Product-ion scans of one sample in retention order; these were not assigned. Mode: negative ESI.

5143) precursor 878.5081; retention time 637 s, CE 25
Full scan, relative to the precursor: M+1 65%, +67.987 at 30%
**intense (> 20 %)** 281.2467; 742.5332
**moderate (5–20 %)** 307.2623; 303.2310; 810.5200; 283.2624; 196.0362; 502.2871; 279.2296; 766.5342; 255.2304; 675.2548; 644.7622; 212.0881; 139.9904; 638.2383

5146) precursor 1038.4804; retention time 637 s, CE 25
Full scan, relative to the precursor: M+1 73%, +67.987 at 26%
**intense (> 20 %)** 766.5355; 303.2303; 112.9840; 283.2637; 834.5124
**moderate (5–20 %)** 136.9081; 774.6357; 480.3033; 110.9305; 686.1346

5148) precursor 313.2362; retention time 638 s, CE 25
**intense (> 20 %)** 313.2363; 75.0072
**moderate (5–20 %)** 255.2311; 269.2128; 295.2241
**faint (≤ 5 %)** 144.8914

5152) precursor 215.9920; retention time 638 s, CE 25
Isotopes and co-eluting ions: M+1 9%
**intense (> 20 %)** 215.9915
**faint (≤ 5 %)** 144.0073

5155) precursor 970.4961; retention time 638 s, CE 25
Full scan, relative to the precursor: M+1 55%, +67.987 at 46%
**intense (> 20 %)** 303.2308; 766.5344; 112.9839; 283.2618
**moderate (5–20 %)** 834.5195; 480.3084; 168.0423; 617.2872; 259.2409; 355.1925; 219.8992; 250.7521; 124.8748
**faint (≤ 5 %)** 110.9295

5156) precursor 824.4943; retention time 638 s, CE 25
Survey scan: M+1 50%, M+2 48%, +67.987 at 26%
**intense (> 20 %)** 303.2311; 824.4940; 283.2607; 766.5430
**moderate (5–20 %)** 229.8116; 480.3091; 319.8791; 259.2397

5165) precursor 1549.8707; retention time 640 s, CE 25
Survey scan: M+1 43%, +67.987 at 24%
**intense (> 20 %)** 306.0811; 328.0629; 87.0071; 1480.8856
**moderate (5–20 %)** 158.0440; 1173.7992; 262.0912; 116.0340; 301.5611; 101.0227; 1481.8772; 184.0213; 113.0226; 310.0531; 75.0071; 154.0495; 202.0703; 301.5176

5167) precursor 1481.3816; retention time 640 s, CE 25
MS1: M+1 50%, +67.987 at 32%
**intense (> 20 %)** 306.0809; 87.0070
**moderate (5–20 %)** 158.0441; 1173.7910; 101.0227; 262.0912; 113.0225; 218.0652; 116.0336; 75.0071; 154.0490; 89.0227; 143.0332
**faint (≤ 5 %)** 646.6105; 186.0391; 119.0331; 970.7173; 100.0387

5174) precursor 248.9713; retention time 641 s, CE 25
**intense (> 20 %)** 248.9714; 112.9838
**moderate (5–20 %)** 180.9106
**faint (≤ 5 %)** 136.9083; 205.0838

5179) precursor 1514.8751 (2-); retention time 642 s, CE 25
**intense (> 20 %)** 306.0817; 228.8715; 144.8961; 1034.4298; 1182.1794; 778.4952; 92.4960; 301.5334

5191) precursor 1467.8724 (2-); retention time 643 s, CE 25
**intense (> 20 %)** 306.0805; 1454.8542; 1480.8885; 230.2626; 1415.8269; 613.9624; 553.5419; 247.7787; 144.7322; 91.2294

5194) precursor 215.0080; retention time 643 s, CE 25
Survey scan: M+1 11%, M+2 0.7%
**intense (> 20 %)** 215.0079
**faint (≤ 5 %)** 215.0560; 214.9590

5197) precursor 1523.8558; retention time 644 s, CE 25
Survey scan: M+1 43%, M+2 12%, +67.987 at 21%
**intense (> 20 %)** 306.0811; 328.0633; 1454.8656; 87.0072
**moderate (5–20 %)** 158.0435; 1147.7744; 101.0226; 1455.8453; 113.0227; 75.0070; 184.0208; 262.0907; 944.7013; 301.5556; 218.0650; 154.0496; 620.5971; 116.0334

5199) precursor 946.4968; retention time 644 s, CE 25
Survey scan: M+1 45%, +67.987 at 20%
**intense (> 20 %)** 279.2308; 742.5346; 283.2621; 112.9839
**moderate (5–20 %)** 810.5179; 897.3655
**faint (≤ 5 %)** 480.3079; 79.9294; 722.1052; 259.8941

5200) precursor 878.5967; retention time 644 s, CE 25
**intense (> 20 %)** 279.2310; 742.5350; 283.2624; 878.5968
**moderate (5–20 %)** 810.5227; 480.3052; 112.9840; 570.2020
**faint (≤ 5 %)** 832.4467; 566.1721

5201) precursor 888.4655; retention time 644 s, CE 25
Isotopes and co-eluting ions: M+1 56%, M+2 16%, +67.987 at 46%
**intense (> 20 %)** 580.2319; 796.4537; 576.2014; 536.2427; 285.9755; 112.9840; 279.2311
**moderate (5–20 %)** 532.2109; 283.2625; 552.2349; 534.2275; 530.1926; 842.4290; 256.8319; 248.9666; 569.4149

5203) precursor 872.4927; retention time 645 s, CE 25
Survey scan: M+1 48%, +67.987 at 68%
**intense (> 20 %)** 872.4949; 279.2313; 564.2596
**moderate (5–20 %)** 409.1870; 297.9979; 327.2305; 560.2263; 804.5483; 126.9031; 112.9836; 96.9583; 283.2661; 742.5436; 413.2197; 280.1173
**faint (≤ 5 %)** 297.2769; 544.0187; 450.0626

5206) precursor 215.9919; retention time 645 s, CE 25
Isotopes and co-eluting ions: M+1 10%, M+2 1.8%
**intense (> 20 %)** 215.9917
**faint (≤ 5 %)** 144.0073

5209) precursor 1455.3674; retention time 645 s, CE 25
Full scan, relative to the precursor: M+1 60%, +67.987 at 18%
**intense (> 20 %)** 306.0809; 87.0071
**moderate (5–20 %)** 158.0440; 101.0227; 1147.7762; 113.0226; 262.0914; 218.0654; 75.0071; 116.0336; 154.0489; 89.0228
**faint (≤ 5 %)** 620.5947; 143.0332; 944.6996; 119.0332; 100.0386; 186.0393

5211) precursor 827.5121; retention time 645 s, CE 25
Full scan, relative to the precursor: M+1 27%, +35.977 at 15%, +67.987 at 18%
**intense (> 20 %)** 279.2310; 827.5144; 283.2629; 742.5429
**moderate (5–20 %)** 280.2352; 743.5385; 480.3090; 304.2335; 303.2364
**faint (≤ 5 %)** 206.8951; 197.8061; 530.9677; 85.0373; 93.9721

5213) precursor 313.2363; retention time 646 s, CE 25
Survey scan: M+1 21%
**intense (> 20 %)** 313.2360; 75.0071
**moderate (5–20 %)** 255.2307; 269.2084
**faint (≤ 5 %)** 110.9273; 295.2225; 140.9094; 157.8691

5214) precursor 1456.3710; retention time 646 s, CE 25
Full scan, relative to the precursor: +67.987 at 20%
**intense (> 20 %)** 306.0810; 87.0071; 158.0440
**moderate (5–20 %)** 307.0842; 101.0226; 1148.7764; 75.0071; 262.0913; 113.0227; 89.0229; 116.0336; 154.0493; 218.0654
**faint (≤ 5 %)** 143.0331; 119.0335; 186.0392; 100.0386; 945.7081

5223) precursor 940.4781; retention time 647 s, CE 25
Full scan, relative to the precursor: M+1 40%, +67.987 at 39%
**intense (> 20 %)** 872.4954; 174.9538
**moderate (5–20 %)** 564.2614; 804.5574; 112.9841; 327.2321; 279.2309; 297.9987; 409.1913; 560.2313; 297.2775; 146.9583

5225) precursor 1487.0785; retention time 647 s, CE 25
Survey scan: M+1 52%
**intense (> 20 %)** 279.2312; 742.5353; 283.2626
**moderate (5–20 %)** 306.0808
**faint (≤ 5 %)** 480.3096; 743.5425; 280.2325; 140.0100; 550.7216

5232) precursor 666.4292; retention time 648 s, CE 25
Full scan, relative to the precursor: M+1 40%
**intense (> 20 %)** 126.9032

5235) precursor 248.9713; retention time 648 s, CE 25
**intense (> 20 %)** 248.9714; 112.9838
**moderate (5–20 %)** 180.9107
**faint (≤ 5 %)** 136.9085; 154.9726

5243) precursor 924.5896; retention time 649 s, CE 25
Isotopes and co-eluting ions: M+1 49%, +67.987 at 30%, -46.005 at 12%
**intense (> 20 %)** 112.9838
**moderate (5–20 %)** 856.5157; 96.9582; 168.0289
**faint (≤ 5 %)** 221.0243; 468.7440; 407.7661

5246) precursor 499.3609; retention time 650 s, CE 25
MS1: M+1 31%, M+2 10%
**intense (> 20 %)** 255.2311; 125.0954; 499.3617; 187.0952; 243.1214; 261.1320
**moderate (5–20 %)** 294.8829; 158.9769; 110.9377; 226.9640; 100.8658

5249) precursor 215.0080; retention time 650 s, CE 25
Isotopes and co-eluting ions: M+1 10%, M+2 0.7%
**intense (> 20 %)** 215.0079
**faint (≤ 5 %)** 215.0570; 215.0469; 214.9594

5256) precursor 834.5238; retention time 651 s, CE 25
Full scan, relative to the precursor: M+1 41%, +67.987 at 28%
**intense (> 20 %)** 303.2310; 283.2633; 766.5366
**moderate (5–20 %)** 279.2309; 419.2527; 747.4919; 480.3068; 834.5169; 831.8674; 331.2655; 320.2788
**faint (≤ 5 %)** 151.9665; 185.8602; 246.7962; 118.0342

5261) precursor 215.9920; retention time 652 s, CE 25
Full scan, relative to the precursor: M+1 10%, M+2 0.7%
**intense (> 20 %)** 215.9917
**faint (≤ 5 %)** 144.0072

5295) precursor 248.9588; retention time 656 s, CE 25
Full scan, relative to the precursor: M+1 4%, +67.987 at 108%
**intense (> 20 %)** 112.9839
**moderate (5–20 %)** 180.9106
**faint (≤ 5 %)** 136.9082

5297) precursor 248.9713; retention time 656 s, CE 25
**intense (> 20 %)** 248.9713; 112.9838
**moderate (5–20 %)** 180.9108
**faint (≤ 5 %)** 180.9708; 136.9078

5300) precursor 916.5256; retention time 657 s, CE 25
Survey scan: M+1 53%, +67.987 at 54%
**intense (> 20 %)** 303.2311; 780.5507; 297.2786
**moderate (5–20 %)** 494.3226; 848.5285; 112.9839; 259.2416; 126.9030
**faint (≤ 5 %)** 819.6138

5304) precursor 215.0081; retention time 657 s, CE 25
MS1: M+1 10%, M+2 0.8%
**intense (> 20 %)** 215.0080
**faint (≤ 5 %)** 214.9594; 215.0573; 215.0468

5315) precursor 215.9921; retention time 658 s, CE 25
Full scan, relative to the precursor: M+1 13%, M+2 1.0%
**intense (> 20 %)** 215.9919
**faint (≤ 5 %)** 144.0072

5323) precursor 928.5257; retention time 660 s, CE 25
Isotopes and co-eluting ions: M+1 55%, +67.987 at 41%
**intense (> 20 %)** 792.5505; 329.2461; 283.2615
**moderate (5–20 %)** 285.2575; 480.3080; 329.2049; 860.5430; 128.9579; 856.4291

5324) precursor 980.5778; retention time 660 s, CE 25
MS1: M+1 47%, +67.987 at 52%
**intense (> 20 %)** 112.9838
**moderate (5–20 %)** 776.5541; 180.9713
**faint (≤ 5 %)** 820.4811; 876.3710; 327.2310; 110.9282

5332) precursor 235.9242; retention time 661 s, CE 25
**intense (> 20 %)** 168.0265; 103.9184; 190.9272
**moderate (5–20 %)** 123.9447; 87.9237; 146.9372; 104.9268; 144.8880; 78.6642; 152.8629

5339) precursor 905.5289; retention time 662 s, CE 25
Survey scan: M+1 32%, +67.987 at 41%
**intense (> 20 %)** 305.2463; 769.5551; 306.2499; 283.2626
**moderate (5–20 %)** 284.2655; 768.5482; 837.5412; 112.9842; 481.3100; 104.9521; 96.8588
**faint (≤ 5 %)** 167.0623

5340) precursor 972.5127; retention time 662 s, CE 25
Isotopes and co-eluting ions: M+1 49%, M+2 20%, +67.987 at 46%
**intense (> 20 %)** 305.2465; 768.5493; 112.9838; 283.2619
**moderate (5–20 %)** 836.5347; 344.3684; 480.3069; 229.2255; 704.7473; 351.1638; 144.8838; 207.8234

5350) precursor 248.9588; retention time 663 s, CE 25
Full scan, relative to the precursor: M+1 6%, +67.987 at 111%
**intense (> 20 %)** 112.9838
**moderate (5–20 %)** 180.9105
**faint (≤ 5 %)** 136.9082

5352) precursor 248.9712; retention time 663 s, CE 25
**intense (> 20 %)** 248.9713; 112.9838
**moderate (5–20 %)** 180.9107
**faint (≤ 5 %)** 136.9082

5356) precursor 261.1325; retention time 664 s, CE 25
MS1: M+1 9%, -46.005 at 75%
**intense (> 20 %)** 187.0957; 261.1333; 125.0954
**moderate (5–20 %)** 126.9035; 214.9249
**faint (≤ 5 %)** 215.0050

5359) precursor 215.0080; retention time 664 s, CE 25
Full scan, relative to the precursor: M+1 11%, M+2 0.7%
**intense (> 20 %)** 215.0079
**faint (≤ 5 %)** 214.9585; 214.9692; 215.1267

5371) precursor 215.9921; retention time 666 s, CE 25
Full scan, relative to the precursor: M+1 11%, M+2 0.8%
**intense (> 20 %)** 215.9919
**faint (≤ 5 %)** 144.0071

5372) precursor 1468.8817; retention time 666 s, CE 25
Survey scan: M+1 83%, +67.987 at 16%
**intense (> 20 %)** 306.0806; 1468.8914
**moderate (5–20 %)** 880.4824; 78.0288; 106.1034; 156.9385

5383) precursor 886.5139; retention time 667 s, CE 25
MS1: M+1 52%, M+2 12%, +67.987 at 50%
**intense (> 20 %)** 303.2309; 750.5405
**moderate (5–20 %)** 464.3097; 818.5225; 259.2413; 112.9839; 446.3007
**faint (≤ 5 %)** 712.7982; 443.3638; 147.1952; 261.8380; 175.2174; 121.0500

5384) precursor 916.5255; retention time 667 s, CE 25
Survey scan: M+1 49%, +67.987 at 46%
**intense (> 20 %)** 303.2309; 780.5511; 297.2784
**moderate (5–20 %)** 112.9840; 494.3215; 303.2698
**faint (≤ 5 %)** 259.2406; 848.5361; 584.2235; 110.9216; 126.9031; 140.0097; 661.9627; 379.7208; 89.0229

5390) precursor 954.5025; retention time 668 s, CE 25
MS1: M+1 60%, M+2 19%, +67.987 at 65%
**intense (> 20 %)** 303.2311; 750.5397; 112.9839
**moderate (5–20 %)** 818.5260; 464.3141; 619.2656; 195.1193; 739.1976

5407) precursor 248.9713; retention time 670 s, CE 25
**intense (> 20 %)** 248.9714; 112.9839
**moderate (5–20 %)** 180.9102
**faint (≤ 5 %)** 136.9084; 227.7846

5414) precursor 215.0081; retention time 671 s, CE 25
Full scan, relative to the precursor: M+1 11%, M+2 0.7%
**intense (> 20 %)** 215.0079
**faint (≤ 5 %)** 215.0566; 215.0470; 215.1273

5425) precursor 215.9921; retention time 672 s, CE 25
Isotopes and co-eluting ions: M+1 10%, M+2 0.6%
**intense (> 20 %)** 215.9918
**faint (≤ 5 %)** 144.0072

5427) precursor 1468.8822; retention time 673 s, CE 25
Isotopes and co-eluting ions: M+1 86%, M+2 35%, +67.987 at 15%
**intense (> 20 %)** 306.0809
**moderate (5–20 %)** 87.0070; 1468.8831; 158.0442; 1199.8080; 1466.8846; 262.0915; 294.0417; 406.7178; 197.2074; 289.2171; 177.8584; 707.3495; 361.7430; 106.9154; 1329.0920; 360.9224; 123.9534

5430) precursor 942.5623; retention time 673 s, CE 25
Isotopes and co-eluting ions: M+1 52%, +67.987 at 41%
**intense (> 20 %)** 112.9838
**moderate (5–20 %)** 180.9714
**faint (≤ 5 %)** 735.6249; 243.2340; 79.9834; 82.0026

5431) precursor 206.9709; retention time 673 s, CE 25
**intense (> 20 %)** 162.9810; 206.9709
**moderate (5–20 %)** 118.9912; 164.8934
**faint (≤ 5 %)** 121.0279; 138.9993

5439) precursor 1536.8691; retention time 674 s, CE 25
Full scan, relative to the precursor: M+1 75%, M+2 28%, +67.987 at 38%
**intense (> 20 %)** 328.0625; 87.0072; 306.0806; 1468.8590; 100.6067; 144.8793; 76.5116; 291.8742; 284.1648; 463.2055; 330.9093; 116.9784

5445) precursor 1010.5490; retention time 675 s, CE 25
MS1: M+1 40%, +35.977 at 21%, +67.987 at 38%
**intense (> 20 %)** 112.9839
**moderate (5–20 %)** 180.9710; 520.4255; 590.3067; 200.0124; 187.9094; 147.8493

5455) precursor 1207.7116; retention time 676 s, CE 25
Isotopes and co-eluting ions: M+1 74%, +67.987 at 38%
**intense (> 20 %)** 279.2306; 1207.7167; 152.9944; 591.2034; 415.2216
**moderate (5–20 %)** 512.8295; 110.9377; 258.9037; 283.7210

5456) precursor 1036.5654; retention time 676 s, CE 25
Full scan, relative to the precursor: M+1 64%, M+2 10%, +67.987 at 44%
**intense (> 20 %)** 112.9837
**moderate (5–20 %)** 180.9712
**faint (≤ 5 %)** 1018.0548; 136.9090; 614.4813

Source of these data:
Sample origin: Mus musculus
Instrument: Thermo Q Exactive Plus Orbitrap
Material: liver
Treatment: normal diet
Time: 16 weeks
Method: negative mode, reversed phase C18
Genotype: LBP overexpression knock-in (LBP KI/KI)
Sample: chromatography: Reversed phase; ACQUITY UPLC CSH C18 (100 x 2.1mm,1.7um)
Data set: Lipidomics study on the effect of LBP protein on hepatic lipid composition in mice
